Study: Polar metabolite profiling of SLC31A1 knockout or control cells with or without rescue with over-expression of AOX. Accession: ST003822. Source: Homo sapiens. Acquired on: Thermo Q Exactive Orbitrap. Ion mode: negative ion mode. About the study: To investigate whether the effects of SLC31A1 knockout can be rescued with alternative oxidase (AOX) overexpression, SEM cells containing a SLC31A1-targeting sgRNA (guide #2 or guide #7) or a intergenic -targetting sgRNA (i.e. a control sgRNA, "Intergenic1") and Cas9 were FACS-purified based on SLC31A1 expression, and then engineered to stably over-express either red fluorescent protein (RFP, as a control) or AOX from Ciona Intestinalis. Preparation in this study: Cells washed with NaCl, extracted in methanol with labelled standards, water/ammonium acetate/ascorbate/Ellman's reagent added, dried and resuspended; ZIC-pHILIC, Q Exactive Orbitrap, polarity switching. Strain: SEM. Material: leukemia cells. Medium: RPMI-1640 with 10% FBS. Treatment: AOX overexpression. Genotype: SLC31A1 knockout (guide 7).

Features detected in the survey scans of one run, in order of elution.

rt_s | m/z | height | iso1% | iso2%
631 | 142.015 | 1.2e5 | - | -
631 | 326.974 | 9.6e4 | - | -
631 | 467.046 | 9.1e4 | - | -
631 | 159.030 | 8.8e4 | - | -
631 | 179.065 | 8.6e4 | - | -
631 | 108.992 | 8.6e4 | - | -
631 | 277.038 | 8.1e4 | - | -
631 | 237.026 | 7.9e4 | - | -
632 | 377.014 | 9.6e5 | 12 | -
632 | 135.023 | 6.5e5 | - | -
632 | 247.046 | 5.7e5 | 18 | 12
632 | 279.036 | 2.6e5 | - | -
632 | 579.103 | 2.4e5 | 18 | -
632 | 197.997 | 2.2e5 | - | -
632 | 539.070 | 1.5e5 | - | -
632 | 553.079 | 1.2e5 | - | -
632 | 343.031 | 1.1e5 | - | -
632 | 143.035 | 9.4e4 | - | -
632 | 519.100 | 9.3e4 | - | -
632 | 426.042 | 8.4e4 | - | -
632 | 142.051 | 8.1e4 | - | -
632 | 390.956 | 7.6e4 | - | -
632 | 565.107 | 7.2e4 | - | -
634 | 272.041 | 7.4e4 | - | -
634 | 135.024 | 9.7e5 | - | -
634 | 338.074 | 1.1e5 | - | -
634 | 197.914 | 1.1e5 | - | -
634 | 599.111 | 1.0e5 | - | -
635 | 531.084 | 1.2e5 | - | -
635 | 261.025 | 9.0e5 | - | -
635 | 279.053 | 5.1e5 | 12 | -
635 | 273.025 | 3.9e5 | 22 | -
635 | 477.070 | 2.4e5 | - | -
635 | 350.042 | 2.1e5 | - | -
635 | 197.010 | 1.6e5 | - | -
635 | 89.006 | 1.5e5 | - | -
635 | 336.058 | 1.5e5 | - | -
635 | 86.001 | 1.5e5 | - | -
635 | 74.001 | 1.4e5 | - | -
635 | 439.074 | 1.1e5 | - | -
635 | 264.073 | 1.1e5 | - | -
635 | 114.056 | 1.0e5 | - | -
635 | 357.047 | 9.5e4 | - | -
635 | 262.057 | 9.3e4 | - | -
635 | 363.057 | 9.2e4 | - | -
635 | 578.108 | 8.0e4 | - | -
635 | 266.089 | 7.8e4 | - | -
635 | 598.104 | 7.8e4 | - | -
637 | 306.052 | 1.9e5 | - | -
637 | 647.007 | 1.5e5 | - | -
637 | 456.993 | 1.0e6 | 18 | -
637 | 307.048 | 7.1e5 | - | -
637 | 157.012 | 4.2e5 | - | -
637 | 438.983 | 3.4e5 | 17 | -
637 | 135.013 | 2.7e5 | - | -
637 | 534.969 | 2.4e5 | - | -
637 | 218.039 | 1.8e5 | - | -
637 | 423.252 | 1.5e5 | - | -
637 | 105.758 | 1.5e5 | - | -
637 | 156.001 | 1.2e5 | - | -
637 | 135.945 | 1.2e5 | - | -
637 | 441.090 | 9.7e4 | - | -
637 | 453.035 | 7.8e4 | - | -
637 | 337.090 | 7.1e4 | - | -
638 | 467.086 | 2.9e5 | 20 | -
638 | 289.033 | 3.9e5 | - | -
638 | 207.005 | 3.5e5 | - | -
638 | 332.063 | 2.9e5 | - | -
638 | 291.036 | 2.2e5 | - | -
638 | 151.994 | 1.7e5 | - | -
638 | 237.125 | 1.2e5 | - | -
638 | 466.090 | 1.0e5 | - | -
638 | 634.048 | 7.9e4 | - | -
640 | 422.964 | 2.3e5 | 19 | -
640 | 459.001 | 1.7e5 | - | -
640 | 573.107 | 8.9e4 | - | -
640 | 308.052 | 7.6e4 | - | -
640 | 135.071 | 7.2e5 | - | -
640 | 135.037 | 6.2e5 | - | -
640 | 135.074 | 5.3e5 | - | -
640 | 195.051 | 2.6e5 | - | -
640 | 135.042 | 2.3e5 | - | -
640 | 135.046 | 2.2e5 | - | -
640 | 248.973 | 2.1e5 | - | -
640 | 206.935 | 1.6e5 | - | -
640 | 312.066 | 1.4e5 | - | -
640 | 310.989 | 1.4e5 | - | -
640 | 201.004 | 1.2e5 | - | -
640 | 439.024 | 1.2e5 | - | -
640 | 197.912 | 9.8e4 | - | -
640 | 262.029 | 9.4e4 | - | -
640 | 274.057 | 7.6e4 | - | -
640 | 313.067 | 7.3e4 | - | -
641 | 257.982 | 3.4e5 | - | -
641 | 381.048 | 2.1e5 | - | -
641 | 351.038 | 9.4e5 | 11 | -
641 | 228.997 | 5.5e5 | 12 | -
641 | 122.991 | 3.4e5 | - | -
641 | 452.993 | 2.3e5 | - | -
641 | 497.056 | 1.8e5 | 13 | -
641 | 109.041 | 1.5e5 | - | -
641 | 602.989 | 1.4e5 | - | -
641 | 493.064 | 1.4e5 | - | -
641 | 207.093 | 1.3e5 | - | -
641 | 246.023 | 9.5e4 | - | -
641 | 465.091 | 8.9e4 | - | -
641 | 230.067 | 7.7e4 | - | -
641 | 460.901 | 7.4e4 | - | -
643 | 135.034 | 1.2e6 | - | -
643 | 71.014 | 3.7e5 | - | -
643 | 207.023 | 2.6e5 | - | -
643 | 189.022 | 1.3e5 | - | -
643 | 138.038 | 1.2e5 | - | -
643 | 422.789 | 1.2e5 | - | -
643 | 251.041 | 1.0e5 | - | -
643 | 118.030 | 9.8e4 | - | -
644 | 311.063 | 1.1e6 | - | -
644 | 365.085 | 6.4e5 | 14 | -
644 | 317.052 | 1.7e5 | - | -
644 | 445.063 | 1.2e5 | - | -
644 | 154.996 | 1.2e5 | - | -
644 | 439.074 | 9.2e4 | - | -
644 | 90.028 | 8.3e4 | - | -
644 | 593.075 | 7.5e4 | - | -
644 | 109.029 | 7.3e4 | - | -
644 | 483.081 | 7.2e4 | - | -
646 | 571.092 | 1.8e5 | - | -
646 | 378.037 | 1.1e6 | - | -
646 | 135.026 | 9.2e5 | - | -
646 | 135.071 | 6.7e5 | - | -
646 | 362.042 | 6.2e5 | - | -
646 | 257.982 | 5.1e5 | - | -
646 | 164.057 | 3.2e5 | - | -
646 | 207.005 | 2.3e5 | - | -
646 | 176.020 | 2.2e5 | - | -
646 | 735.986 | 1.5e5 | - | -
646 | 153.019 | 1.3e5 | - | -
646 | 130.015 | 1.1e5 | - | -
646 | 307.067 | 8.8e4 | - | -
646 | 223.046 | 7.0e4 | - | -
647 | 633.002 | 1.1e5 | - | -
647 | 263.476 | 4.1e5 | 33 | -
647 | 78.959 | 3.2e5 | - | -
647 | 317.016 | 2.1e5 | - | -
647 | 439.092 | 1.4e5 | - | -
647 | 183.103 | 9.1e4 | - | -
647 | 285.026 | 8.5e4 | - | -
647 | 156.996 | 8.1e4 | - | -
647 | 264.474 | 7.4e4 | - | -
649 | 527.958 | 3.6e5 | 27 | 16
649 | 282.021 | 2.2e5 | 24 | -
649 | 104.035 | 1.7e5 | - | -
649 | 134.047 | 1.3e5 | - | -
649 | 261.073 | 1.2e5 | - | -
649 | 359.990 | 1.1e5 | - | -
649 | 87.045 | 9.9e4 | - | -
649 | 539.126 | 9.2e4 | - | -
649 | 374.074 | 7.8e4 | - | -
649 | 307.031 | 7.4e4 | - | -
650 | 323.030 | 2.1e5 | - | -
650 | 292.087 | 7.8e4 | - | -
650 | 87.009 | 8.5e5 | - | -
650 | 380.065 | 8.0e5 | 20 | 3
650 | 462.061 | 1.3e5 | - | -
650 | 355.052 | 1.1e5 | - | -
650 | 333.059 | 8.6e4 | - | -
650 | 135.044 | 8.5e4 | - | -
650 | 107.991 | 8.4e4 | - | -
650 | 189.052 | 8.4e4 | - | -
652 | 249.025 | 1.7e5 | - | -
652 | 309.047 | 8.1e5 | - | -
652 | 135.038 | 3.1e5 | - | -
652 | 200.998 | 1.3e5 | - | -
652 | 254.991 | 1.2e5 | - | -
652 | 329.052 | 1.1e5 | - | -
652 | 86.025 | 1.1e5 | - | -
652 | 165.067 | 1.0e5 | - | -
652 | 165.030 | 7.8e4 | - | -
652 | 380.093 | 7.5e4 | - | -
653 | 99.009 | 9.0e5 | - | -
653 | 335.074 | 8.4e5 | 14 | -
653 | 461.058 | 6.2e5 | - | -
653 | 289.116 | 1.4e5 | - | -
653 | 221.031 | 1.4e5 | - | -
653 | 149.046 | 7.6e4 | - | -
655 | 257.982 | 4.4e5 | - | -
655 | 132.030 | 1.5e5 | - | -
655 | 543.095 | 1.4e5 | - | -
655 | 189.022 | 1.3e5 | - | -
655 | 179.020 | 9.1e4 | - | -
655 | 276.045 | 8.4e4 | - | -
655 | 171.067 | 8.2e4 | - | -
655 | 268.039 | 7.5e4 | - | -
655 | 142.051 | 7.0e4 | - | -
656 | 241.012 | 3.6e5 | - | -
657 | 134.989 | 4.3e5 | - | -
657 | 135.073 | 2.3e5 | - | -
657 | 234.062 | 1.5e5 | - | -
657 | 146.025 | 1.1e5 | - | -
657 | 453.034 | 7.9e4 | - | -
657 | 175.036 | 7.7e4 | - | -
657 | 461.094 | 7.1e4 | - | -
658 | 275.041 | 6.3e5 | - | -
658 | 362.051 | 4.9e5 | 20 | -
658 | 281.052 | 4.2e5 | - | -
658 | 319.044 | 3.2e5 | - | -
658 | 379.089 | 3.0e5 | - | -
658 | 299.041 | 2.9e5 | - | -
658 | 477.070 | 2.3e5 | - | -
658 | 483.044 | 2.2e5 | - | -
658 | 505.084 | 2.1e5 | - | -
658 | 201.052 | 2.1e5 | - | -
658 | 237.125 | 1.2e5 | - | -
658 | 310.050 | 1.2e5 | - | -
658 | 509.060 | 9.5e4 | - | -
658 | 482.048 | 7.7e4 | - | -
658 | 319.068 | 7.5e4 | - | -
658 | 422.791 | 7.5e4 | - | -
658 | 152.036 | 7.0e4 | - | -
659 | 527.068 | 1.3e5 | - | -
660 | 99.009 | 1.0e6 | - | -
660 | 127.004 | 9.2e5 | - | -
660 | 451.074 | 7.9e5 | 26 | -
660 | 87.009 | 7.3e5 | - | -
660 | 263.041 | 2.8e5 | - | -
660 | 197.977 | 2.1e5 | - | -
660 | 357.047 | 1.8e5 | 19 | -
660 | 417.069 | 1.4e5 | - | -
660 | 177.041 | 1.1e5 | - | -
660 | 114.056 | 8.7e4 | - | -
660 | 533.080 | 7.3e4 | - | -
661 | 171.103 | 1.6e5 | - | -
661 | 201.004 | 1.1e5 | - | -
661 | 172.025 | 7.2e4 | - | -
662 | 422.964 | 7.7e4 | - | -
663 | 479.105 | 2.4e5 | - | -
663 | 557.082 | 2.1e5 | 22 | -
663 | 285.073 | 1.4e5 | - | -
663 | 201.041 | 1.3e5 | - | -
663 | 435.115 | 1.1e5 | - | -
663 | 87.045 | 9.8e4 | - | -
663 | 161.036 | 9.5e4 | - | -
663 | 135.013 | 7.6e4 | - | -
663 | 313.021 | 7.4e4 | - | -
663 | 294.055 | 7.1e4 | - | -
664 | 138.986 | 8.4e5 | - | -
664 | 117.019 | 7.2e5 | - | -
664 | 602.988 | 5.6e5 | - | -
664 | 364.992 | 4.6e5 | 15 | 11
664 | 381.049 | 4.4e5 | - | -
664 | 391.033 | 3.1e5 | - | -
664 | 276.988 | 2.4e5 | - | -
664 | 146.046 | 2.3e5 | - | -
664 | 138.002 | 2.0e5 | - | -
664 | 154.003 | 1.7e5 | - | -
664 | 153.990 | 1.6e5 | - | -
664 | 295.031 | 1.4e5 | - | -
664 | 161.026 | 1.4e5 | - | -
664 | 260.992 | 1.3e5 | - | -
664 | 123.056 | 1.0e5 | - | -
664 | 303.017 | 9.6e4 | - | -
664 | 426.938 | 9.5e4 | - | -
664 | 86.025 | 9.1e4 | - | -
664 | 262.026 | 8.7e4 | - | -
664 | 159.030 | 8.4e4 | - | -
664 | 275.013 | 7.9e4 | - | -
664 | 421.042 | 7.5e4 | - | -
664 | 362.994 | 7.2e4 | - | -
664 | 229.036 | 7.0e4 | - | -
664 | 390.037 | 7.0e4 | - | -
666 | 336.010 | 4.7e5 | 27 | -
666 | 303.084 | 2.8e5 | - | -
666 | 206.031 | 1.5e5 | - | -
666 | 245.994 | 1.1e5 | - | -
666 | 134.046 | 7.8e4 | - | -
666 | 135.046 | 7.5e4 | - | -
666 | 280.961 | 7.1e4 | - | -
667 | 246.991 | 3.8e5 | - | -
667 | 149.009 | 8.3e5 | - | -
667 | 135.036 | 4.1e5 | - | -
667 | 343.031 | 4.1e5 | - | -
667 | 184.986 | 3.8e5 | - | -
667 | 72.993 | 3.2e5 | - | -
667 | 263.022 | 3.2e5 | - | -
667 | 135.038 | 1.9e5 | - | -
667 | 154.996 | 1.3e5 | - | -
667 | 468.067 | 1.3e5 | - | -
667 | 368.978 | 1.2e5 | - | -
667 | 150.002 | 8.5e4 | - | -
667 | 187.098 | 7.4e4 | - | -
668 | 334.011 | 1.1e6 | - | -
668 | 365.018 | 1.3e5 | - | -
669 | 291.017 | 3.5e5 | - | -
669 | 239.004 | 1.1e5 | - | -
669 | 231.051 | 9.9e4 | - | -
669 | 541.085 | 9.0e4 | - | -
669 | 290.021 | 8.6e4 | - | -
669 | 175.017 | 7.8e4 | - | -
669 | 419.085 | 7.2e4 | - | -
670 | 235.046 | 2.2e5 | - | -
670 | 127.999 | 1.5e5 | - | -
670 | 84.009 | 1.1e5 | - | -
670 | 121.041 | 1.1e5 | - | -
670 | 610.037 | 9.3e4 | - | -
670 | 465.089 | 7.9e4 | - | -
672 | 135.025 | 3.0e5 | - | -
672 | 265.057 | 2.8e5 | - | -
672 | 197.977 | 2.6e5 | - | -
672 | 395.064 | 2.0e5 | 18 | -
672 | 198.061 | 1.2e5 | - | -
672 | 185.112 | 9.6e4 | - | -
673 | 168.981 | 1.4e5 | - | -
673 | 229.959 | 1.2e5 | - | -
675 | 483.044 | 4.0e5 | - | -
675 | 365.037 | 2.2e5 | - | -
675 | 426.070 | 2.2e5 | - | -
675 | 291.053 | 1.9e5 | - | -
675 | 257.982 | 2.5e5 | - | -
675 | 154.004 | 1.8e5 | - | -
675 | 197.913 | 1.3e5 | - | -
675 | 179.020 | 1.2e5 | - | -
675 | 100.987 | 1.2e5 | - | -
675 | 149.046 | 7.9e4 | - | -
675 | 99.020 | 7.2e4 | - | -
675 | 344.075 | 7.1e4 | - | -
675 | 177.041 | 7.0e4 | - | -
676 | 89.024 | 1.3e6 | - | -
676 | 285.026 | 8.1e5 | 13 | -
676 | 108.004 | 3.4e5 | - | -
676 | 441.070 | 2.2e5 | 22 | -
676 | 197.979 | 2.1e5 | - | -
676 | 126.020 | 1.5e5 | - | -
676 | 371.539 | 1.3e5 | - | -
676 | 495.044 | 1.1e5 | - | -
676 | 264.073 | 9.6e4 | - | -
676 | 166.055 | 9.6e4 | - | -
676 | 482.047 | 9.2e4 | - | -
676 | 175.033 | 7.8e4 | - | -
676 | 188.020 | 7.6e4 | - | -
676 | 440.075 | 7.2e4 | - | -
676 | 94.030 | 7.0e4 | - | -
678 | 87.009 | 9.0e5 | - | -
678 | 424.043 | 6.4e5 | - | -
678 | 337.023 | 3.8e5 | 15 | -
678 | 153.991 | 1.7e5 | - | -
678 | 439.054 | 1.2e5 | - | -
678 | 440.999 | 1.0e5 | - | -
678 | 336.026 | 1.0e5 | - | -
678 | 130.015 | 8.9e4 | - | -
678 | 519.100 | 8.1e4 | - | -
678 | 353.054 | 7.7e4 | - | -
678 | 475.056 | 7.6e4 | - | -
679 | 485.060 | 2.9e5 | 23 | -
679 | 417.052 | 1.8e5 | - | -
679 | 484.064 | 8.5e4 | - | -
680 | 193.036 | 4.1e5 | - | -
680 | 439.034 | 2.3e5 | 15 | -
680 | 744.088 | 1.5e5 | - | -
680 | 198.062 | 1.2e5 | - | -
680 | 497.059 | 9.9e4 | - | -
680 | 273.061 | 9.0e4 | - | -
680 | 354.069 | 9.0e4 | - | -
680 | 154.088 | 8.4e4 | - | -
680 | 165.030 | 7.4e4 | - | -
680 | 408.059 | 7.3e4 | - | -
680 | 153.019 | 7.3e4 | - | -
681 | 426.042 | 2.6e5 | - | -
681 | 165.033 | 2.1e5 | - | -
681 | 241.036 | 1.2e5 | - | -
681 | 171.067 | 9.5e4 | - | -
681 | 154.985 | 8.0e4 | - | -
682 | 362.085 | 8.4e5 | - | -
682 | 257.982 | 2.6e5 | - | -
683 | 100.988 | 7.8e5 | - | -
683 | 88.965 | 2.6e5 | - | -
683 | 336.058 | 2.2e5 | - | -
683 | 345.059 | 2.2e5 | 22 | -
683 | 165.047 | 2.1e5 | - | -
683 | 166.015 | 1.4e5 | - | -
683 | 419.068 | 1.1e5 | - | -
683 | 164.984 | 1.1e5 | - | -
683 | 461.095 | 8.8e4 | - | -
683 | 143.035 | 8.8e4 | - | -
683 | 223.046 | 7.2e4 | - | -
683 | 88.983 | 7.2e4 | - | -
683 | 383.065 | 7.0e4 | - | -
684 | 572.124 | 1.2e5 | 52 | -
684 | 409.100 | 1.5e6 | 18 | -
684 | 304.996 | 1.2e6 | 9 | -
684 | 381.049 | 1.1e6 | 13 | -
684 | 87.009 | 9.7e5 | - | -
684 | 308.015 | 5.6e5 | - | -
684 | 88.991 | 4.7e5 | - | -
684 | 89.010 | 3.6e5 | - | -
684 | 263.022 | 3.5e5 | 17 | 63
684 | 301.021 | 3.4e5 | 11 | -
684 | 322.971 | 3.3e5 | - | -
684 | 381.079 | 2.9e5 | - | -
684 | 380.052 | 2.9e5 | - | -
684 | 128.968 | 2.9e5 | - | -
